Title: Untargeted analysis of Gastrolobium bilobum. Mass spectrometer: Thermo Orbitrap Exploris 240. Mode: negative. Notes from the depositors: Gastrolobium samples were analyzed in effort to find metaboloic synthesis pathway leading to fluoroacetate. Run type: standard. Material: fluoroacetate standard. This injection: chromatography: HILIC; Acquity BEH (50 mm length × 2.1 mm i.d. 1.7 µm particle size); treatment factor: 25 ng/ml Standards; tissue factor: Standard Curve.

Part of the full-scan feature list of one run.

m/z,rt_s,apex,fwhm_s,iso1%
135.9710,99,3.5e4,2,-
134.0346,99,2.6e4,2,-
242.9996,99,2.6e4,3,-
80.0016,100,4.6e4,5,-
218.9862,100,2.8e4,1,-
173.8287,100,6.3e4,3,-
227.0596,100,5.8e4,4,-
166.9938,100,2.4e4,2,-
262.9895,100,2.4e4,1,-
255.9271,100,6.0e4,4,-
158.9754,100,3.3e4,2,-
115.0036,100,3.2e4,1,-
176.8259,100,7.2e4,4,-
328.9588,100,4.3e4,4,-
294.9822,100,2.7e4,1,-
171.8312,100,2.4e5,4,-
182.8967,100,7.5e4,15,-
374.8334,100,4.0e4,3,-
234.8722,100,3.9e4,3,-
249.9422,100,3.5e4,2,-
350.8604,100,3.3e4,4,-
96.9221,100,2.6e4,1,-
245.9842,100,1.0e5,14,-
259.8162,100,4.6e4,4,-
178.9038,100,3.8e4,1,-
363.9732,100,2.8e4,1,-
216.8765,100,2.5e4,1,-
230.9000,100,5.3e4,4,-
357.8783,100,4.3e4,6,-
275.8795,100,4.1e4,7,-
168.9810,100,4.1e4,2,-
286.8614,100,3.2e4,3,-
94.9250,101,1.3e5,3,-
126.9050,101,7.1e4,10,-
103.0037,101,5.5e4,2,-
197.8522,101,4.6e4,4,-
315.9273,101,4.5e4,4,-
287.9504,101,3.6e4,3,-
101.9810,101,3.6e4,2,-
221.8423,101,3.5e4,1,-
176.9493,101,2.8e4,5,-
180.8996,101,2.0e5,20,-
215.8768,101,1.2e5,4,-
223.9085,101,5.6e4,13,-
96.0203,101,4.7e4,4,-
219.8456,101,4.4e4,4,-
174.8650,101,3.1e4,1,-
145.0394,101,2.9e4,1,-
229.8744,101,2.9e4,2,-
386.8598,101,2.6e4,2,-
218.8740,101,2.4e4,2,-
57.9757,101,6.6e4,5,-
161.0456,101,5.4e4,7,-
364.9280,101,4.3e4,3,-
403.8784,101,3.1e4,1,-
203.0752,101,3.1e4,3,-
203.0740,101,2.8e4,4,-
364.8895,101,6.4e4,6,-
228.9028,101,5.8e4,3,-
346.8788,101,4.3e4,5,-
298.8874,101,4.3e4,3,-
207.9187,101,4.1e4,1,-
162.9780,101,3.1e4,2,-
173.0455,101,2.7e4,2,-
291.8572,101,7.1e4,4,-
136.9098,101,6.2e4,7,-
314.9306,101,5.5e4,3,-
336.9478,101,5.0e4,6,-
332.8490,101,3.0e4,1,-
189.9403,101,2.5e4,1,-
288.9467,101,1.0e5,3,-
293.8542,101,3.1e4,4,-
239.9033,101,2.9e4,3,-
128.9287,101,2.4e4,1,-
248.8872,101,1.0e5,3,-
366.8867,101,4.9e4,3,-
229.0012,101,3.8e4,2,-
317.1120,101,3.3e4,2,-
82.0285,102,3.7e4,2,-
140.9861,102,3.6e4,11,-
135.0424,102,3.1e4,1,-
327.8592,102,2.9e4,1,-
236.8703,102,2.3e4,2,-
268.9014,102,1.0e5,2,-
265.8509,102,6.6e4,5,-
308.9163,102,4.7e4,2,-
374.9066,102,4.5e4,3,-
270.8983,102,4.4e4,5,-
68.0142,102,3.9e4,3,-
318.8723,102,3.8e4,3,-
200.9529,102,2.3e4,1,-
146.9623,102,3.3e4,1,-
250.8844,102,2.6e4,4,-
161.8425,102,3.7e4,3,-
444.9728,102,3.5e4,1,-
339.8382,102,3.1e4,1,-
212.9274,102,2.0e5,6,-
255.8222,102,1.4e5,4,-
297.8229,102,4.2e4,4,-
299.8201,102,3.4e4,1,-
